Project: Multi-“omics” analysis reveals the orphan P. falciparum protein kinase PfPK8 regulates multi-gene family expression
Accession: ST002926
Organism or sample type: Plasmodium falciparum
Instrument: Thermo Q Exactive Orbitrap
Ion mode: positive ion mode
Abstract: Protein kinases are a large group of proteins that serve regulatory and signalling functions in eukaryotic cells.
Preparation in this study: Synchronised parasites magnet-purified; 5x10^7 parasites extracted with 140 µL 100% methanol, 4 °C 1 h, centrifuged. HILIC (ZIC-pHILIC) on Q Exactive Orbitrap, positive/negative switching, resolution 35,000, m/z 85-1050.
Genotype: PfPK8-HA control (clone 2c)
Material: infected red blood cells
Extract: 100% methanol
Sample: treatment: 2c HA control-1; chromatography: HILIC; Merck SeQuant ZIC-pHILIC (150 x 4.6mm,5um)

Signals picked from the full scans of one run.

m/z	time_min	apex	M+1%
459.272	27.90	1.3e5	25
348.749	27.91	1.5e5	-
413.790	27.95	1.6e5	-
745.557	27.96	2.8e5	-
151.096	27.96	2.6e5	-
1030.803	27.96	1.8e5	-
123.055	27.96	1.7e5	-
794.571	27.96	1.7e5	38
205.068	27.96	1.6e5	-
183.086	27.96	1.5e5	-
813.683	27.96	1.5e5	46
224.128	27.96	1.4e5	-
770.568	27.96	1.2e5	43
1004.789	27.96	1.2e5	53
382.780	28.01	2.1e5	-
167.034	28.01	1.4e5	-
131.118	28.01	1.4e5	-
251.164	28.03	3.8e5	-
426.975	28.03	2.0e5	49
448.337	28.03	1.9e5	-
119.086	28.03	1.4e5	-
413.794	28.05	2.2e5	-
196.133	28.05	1.6e5	-
525.880	28.07	4.0e5	-
350.923	28.07	2.5e5	-
351.586	28.07	2.5e5	-
135.102	28.07	1.8e5	-
121.072	28.07	1.5e5	-
234.077	28.08	2.6e5	-
736.576	28.08	1.7e5	-
133.086	28.08	1.6e5	-
127.075	28.08	1.6e5	-
356.756	28.08	1.3e5	-
526.374	28.10	9.6e5	-
102.091	28.10	3.9e5	-
461.832	28.10	2.9e5	55
410.336	28.10	2.6e5	-
115.075	28.10	2.1e5	-
314.251	28.10	1.7e5	-
335.253	28.10	1.5e5	-
159.113	28.10	1.5e5	-
190.144	28.10	1.5e5	-
156.102	28.10	1.3e5	-
213.150	28.10	1.3e5	-
186.136	28.10	1.3e5	-
447.836	28.11	4.0e5	-
435.331	28.11	1.8e5	-
241.155	28.11	1.5e5	-
413.290	28.13	4.7e5	-
287.221	28.13	3.0e5	-
250.051	28.13	2.8e5	-
239.139	28.13	2.0e5	-
244.154	28.13	2.0e5	-
308.279	28.13	1.8e5	-
175.096	28.14	4.2e5	-
194.154	28.14	2.8e5	-
640.587	28.14	2.0e5	-
216.159	28.14	2.0e5	-
215.186	28.14	1.2e5	-
234.134	28.16	5.0e5	-
288.253	28.16	4.9e5	-
397.284	28.16	3.8e5	-
144.102	28.16	2.8e5	-
194.118	28.16	2.6e5	-
177.054	28.16	2.5e5	-
253.191	28.16	2.3e5	-
211.180	28.16	2.2e5	-
149.023	28.17	1.3e6	-
304.248	28.17	8.5e5	20
199.169	28.17	5.4e5	-
230.175	28.17	5.2e5	-
399.331	28.17	3.1e5	-
310.243	28.17	3.0e5	-
215.128	28.17	2.8e5	-
188.128	28.17	2.5e5	-
527.374	28.17	2.5e5	-
155.106	28.17	1.5e5	-
246.170	28.17	1.3e5	-
336.201	28.17	1.2e5	-
349.265	28.19	9.5e5	-
498.341	28.19	5.9e5	-
235.172	28.19	4.5e5	-
413.296	28.19	4.4e5	-
227.151	28.19	4.1e5	-
163.075	28.19	4.0e5	-
248.149	28.19	4.0e5	-
453.447	28.19	3.7e5	-
171.102	28.19	3.2e5	-
212.164	28.19	3.2e5	-
298.274	28.19	2.8e5	-
209.155	28.19	2.1e5	-
192.124	28.19	1.3e5	-
186.149	28.21	5.7e5	-
170.154	28.21	5.7e5	-
428.336	28.21	4.3e5	-
316.285	28.21	4.0e5	-
399.250	28.21	3.6e5	-
195.122	28.21	3.4e5	-
812.540	28.22	6.9e5	-
243.207	28.22	6.0e5	-
229.191	28.22	4.5e5	-
205.086	28.22	4.3e5	-
143.070	28.22	3.2e5	-
123.080	28.22	3.1e5	-
141.091	28.22	1.4e5	-
174.149	28.22	1.4e5	-
340.796	28.24	7.7e5	-
343.154	28.24	7.1e5	-
280.162	28.24	6.4e5	-
679.385	28.24	5.6e5	-
124.087	28.24	5.5e5	-
323.232	28.24	5.3e5	-
163.133	28.24	4.9e5	-
855.576	28.24	4.1e5	-
214.180	28.24	4.1e5	-
224.164	28.24	4.0e5	-
454.279	28.24	3.5e5	-
453.397	28.25	1.2e6	-
398.325	28.25	1.2e6	-
384.311	28.25	8.1e5	-
214.144	28.25	4.4e5	-
318.191	28.25	3.8e5	-
788.544	28.27	9.4e5	40
762.529	28.27	6.5e5	-
116.107	28.27	6.3e5	-
225.160	28.27	6.2e5	-
111.044	28.27	5.6e5	-
114.091	28.27	5.2e5	-
378.212	28.27	4.4e5	-
201.160	28.27	3.9e5	-
412.343	28.28	9.7e5	-
244.174	28.28	8.2e5	-
221.175	28.28	7.6e5	-
226.180	28.28	7.4e5	-
354.302	28.28	5.1e5	-
314.245	28.28	4.7e5	-
368.316	28.28	4.6e5	-
327.227	28.28	4.3e5	-
130.966	28.28	4.2e5	-
232.154	28.28	4.1e5	-
290.187	28.28	2.4e5	-
272.197	28.30	9.3e5	-
454.413	28.30	8.8e5	-
360.181	28.30	8.0e5	-
880.590	28.30	7.4e5	33
453.240	28.30	7.0e5	-
209.165	28.30	6.9e5	-
854.573	28.30	6.3e5	-
354.283	28.30	6.0e5	-
865.578	28.30	5.7e5	-
619.479	28.30	5.5e5	-
470.442	28.30	5.3e5	-
763.533	28.30	5.2e5	-
311.233	28.30	5.0e5	-
394.313	28.30	4.8e5	-
385.244	28.30	2.8e5	-
87.839	28.30	2.2e5	-
146.101	28.31	2.3e5	-
605.549	28.33	1.1e6	48
716.521	28.33	1.0e6	-
249.136	28.33	5.8e5	-
349.766	28.33	5.5e5	-
257.150	28.33	3.0e5	-
340.095	28.33	2.7e5	-
699.546	28.33	2.5e5	-
113.585	28.33	1.7e5	-
317.244	28.34	6.9e5	-
231.251	28.34	5.3e5	-
437.313	28.34	2.7e5	-
628.436	28.34	2.4e5	-
742.537	28.36	1.4e6	45
768.554	28.36	9.8e5	-
301.248	28.36	9.8e5	-
467.322	28.36	8.7e5	-
473.333	28.36	6.2e5	-
740.521	28.36	3.0e5	-
475.325	28.37	1.3e6	41
247.165	28.37	1.2e6	-
442.347	28.37	1.2e6	-
339.754	28.37	1.1e6	-
357.283	28.37	6.6e5	-
211.144	28.37	6.5e5	-
526.876	28.37	6.4e5	-
499.403	28.37	6.2e5	-
235.173	28.37	5.8e5	-
475.872	28.37	5.2e5	-
213.178	28.37	4.7e5	-
328.260	28.37	4.0e5	-
229.155	28.39	1.3e6	-
347.249	28.39	1.2e6	-
85.064	28.39	9.5e5	-
208.169	28.39	9.2e5	-
314.220	28.39	7.9e5	-
272.233	28.39	6.7e5	-
183.078	28.39	6.7e5	-
718.476	28.39	5.9e5	-
142.123	28.39	5.8e5	-
471.320	28.39	3.7e5	-
717.526	28.39	3.5e5	-
215.165	28.39	3.5e5	-
627.432	28.40	1.0e6	-
334.762	28.40	7.6e5	-
226.144	28.40	6.0e5	-
187.144	28.40	5.4e5	-
692.523	28.40	5.2e5	-
667.510	28.40	4.9e5	-
277.730	28.40	2.5e5	-
732.553	28.42	1.2e6	61
340.327	28.42	1.1e6	36
453.448	28.42	7.6e5	-
130.122	28.42	2.9e5	-
130.966	28.42	2.3e5	-
340.717	28.44	1.1e6	-
439.327	28.44	9.0e5	-
598.437	28.44	7.3e5	-
791.633	28.44	6.7e5	-
498.367	28.44	3.0e5	-
485.333	28.45	6.6e5	-
169.876	28.45	6.4e5	-
383.297	28.45	6.3e5	-
207.159	28.45	3.0e5	-
464.333	28.47	6.6e5	-
324.228	28.47	3.3e5	-
412.805	28.48	1.4e6	-
717.466	28.48	9.6e5	-
343.306	28.48	8.6e5	-
100.109	28.48	3.1e5	-
271.227	28.48	2.6e5	-
451.328	28.50	1.2e6	-
742.536	28.50	1.2e6	-
725.572	28.50	1.1e6	-
677.496	28.50	1.1e6	-
905.679	28.50	9.7e5	69
113.334	28.50	8.9e5	-
695.506	28.50	7.6e5	-
680.009	28.50	6.2e5	-
355.763	28.50	3.8e5	-
249.137	28.50	3.4e5	-
461.857	28.51	7.3e5	-
526.875	28.51	7.3e5	-
770.566	28.51	6.2e5	-
314.245	28.51	3.1e5	-
454.849	28.53	1.2e6	-
342.258	28.53	8.1e5	27
258.181	28.53	7.5e5	-
539.415	28.53	2.5e5	-
702.495	28.54	1.4e6	-
227.677	28.54	1.1e6	-
457.339	28.54	8.2e5	-
163.133	28.54	3.3e5	-
213.178	28.56	7.1e5	-
385.245	28.56	3.1e5	-
311.233	28.56	2.6e5	-
213.160	28.57	9.1e5	-
461.342	28.57	6.5e5	-
97.684	28.57	6.2e5	-
577.517	28.57	4.0e5	-
693.491	28.57	3.8e5	-
257.150	28.57	3.0e5	-
817.705	28.57	2.8e5	-
186.185	28.57	2.6e5	-
298.212	28.57	2.2e5	-
679.607	28.59	1.3e6	-
566.428	28.59	1.1e6	81
446.322	28.59	7.6e5	-
329.244	28.59	5.7e5	-
711.502	28.59	5.7e5	-
619.478	28.59	5.6e5	-
410.326	28.59	5.2e5	-
453.091	28.59	5.1e5	-
453.431	28.60	8.9e5	-
356.255	28.60	6.2e5	-
225.160	28.60	4.5e5	-
201.159	28.60	3.8e5	-
340.192	28.62	8.8e5	-
453.238	28.62	6.2e5	-
260.233	28.62	4.4e5	-
214.090	28.63	9.7e5	-
187.144	28.63	2.7e5	-
347.751	28.65	5.7e5	-
333.251	28.65	4.3e5	-
586.541	28.65	4.3e5	-
455.324	28.65	3.7e5	-
214.144	28.65	2.5e5	-
188.128	28.65	1.6e5	-
85.127	28.65	1.5e5	-
794.567	28.67	5.0e5	-
227.151	28.67	4.3e5	-
865.578	28.67	3.8e5	-
452.333	28.68	4.1e5	-
452.360	28.68	3.9e5	-
854.572	28.68	2.5e5	-
372.247	28.68	1.9e5	-
339.754	28.70	1.1e6	-
351.751	28.70	8.3e5	-
733.556	28.70	5.6e5	-
749.585	28.70	5.6e5	-
228.232	28.70	4.2e5	-
340.202	28.71	1.3e6	39
679.636	28.71	8.4e5	-
233.915	28.71	7.7e5	-
235.173	28.71	7.1e5	-
616.177	28.71	3.6e5	-
314.247	28.71	2.0e5	-
693.488	28.71	1.8e5	-
299.258	28.71	1.7e5	-
122.096	28.73	8.6e5	-
787.668	28.73	8.5e5	-
235.913	28.73	6.3e5	-
769.554	28.73	5.5e5	-
100.112	28.73	4.7e5	-
227.199	28.73	4.0e5	-
85.189	28.73	3.9e5	-
539.416	28.73	2.3e5	-
373.234	28.74	4.7e5	-
598.437	28.74	3.6e5	-
257.150	28.74	1.7e5	-
743.541	28.76	3.9e5	-
454.280	28.76	3.5e5	-
470.405	28.76	2.2e5	-
304.248	28.76	1.7e5	-
87.624	28.76	1.4e5	-
143.118	28.79	4.5e5	-
150.112	28.79	1.3e5	-
814.687	28.81	5.6e5	-
452.360	28.81	4.2e5	-
277.731	28.81	4.0e5	-
454.414	28.81	4.0e5	-
453.239	28.81	3.6e5	-
251.164	28.81	1.7e5	-
363.289	28.81	1.3e5	-
816.704	28.82	1.3e6	-
776.615	28.82	3.6e5	-
606.554	28.82	3.1e5	-
210.148	28.82	2.6e5	-
359.237	28.82	2.6e5	-
173.173	28.82	1.4e5	-
880.591	28.84	4.1e5	-
706.536	28.84	1.4e5	-
613.559	28.86	5.4e5	-
740.520	28.86	5.2e5	54
668.618	28.86	2.5e5	-
195.123	28.86	2.4e5	-
187.144	28.86	2.2e5	-
340.816	28.87	3.9e5	-
259.166	28.87	3.5e5	-
229.144	28.87	2.9e5	-
342.266	28.87	2.6e5	-
229.181	28.87	2.3e5	-
208.169	28.87	2.2e5	-
690.504	28.87	2.2e5	-
786.598	28.89	4.3e5	51
774.598	28.89	4.1e5	-
817.707	28.89	4.0e5	-
178.123	28.89	3.4e5	-
1030.803	28.89	3.3e5	-
648.628	28.89	3.2e5	-
236.074	28.89	3.0e5	-
302.565	28.89	3.0e5	-
462.357	28.89	2.9e5	-
227.129	28.89	2.7e5	-
795.572	28.89	2.2e5	-
332.258	28.89	2.2e5	-
1004.789	28.89	2.2e5	-
241.155	28.89	1.9e5	-
612.555	28.90	1.1e6	-
721.552	28.90	2.1e5	-
412.798	28.92	1.8e5	-
758.566	28.92	1.4e5	-
226.180	28.92	1.2e5	-
578.521	28.92	1.2e5	-
813.683	28.93	8.2e5	-
764.607	28.93	6.9e5	-
614.570	28.93	5.1e5	-
642.600	28.93	4.5e5	-
638.572	28.93	4.1e5	45
152.071	28.93	2.0e5	-
339.289	28.93	1.8e5	-
792.635	28.93	1.8e5	-
150.091	28.93	1.7e5	-
398.326	28.93	1.7e5	-
87.624	28.93	1.6e5	-
777.619	28.93	1.6e5	-
163.075	28.93	1.4e5	-
235.674	28.93	1.4e5	-
784.584	28.93	1.3e5	-
111.080	28.93	1.2e5	-
384.311	28.93	1.2e5	-
841.713	28.93	1.2e5	-
218.154	28.95	3.9e5	-
626.571	28.95	2.3e5	-
136.076	28.95	1.8e5	-
650.643	28.95	1.6e5	-
752.558	28.95	1.3e5	-
116.107	28.95	1.2e5	-
784.523	28.97	4.2e5	-
245.201	28.97	1.3e5	-
133.072	29.02	3.7e5	-
756.493	29.02	3.2e5	43
810.596	29.02	1.8e5	-
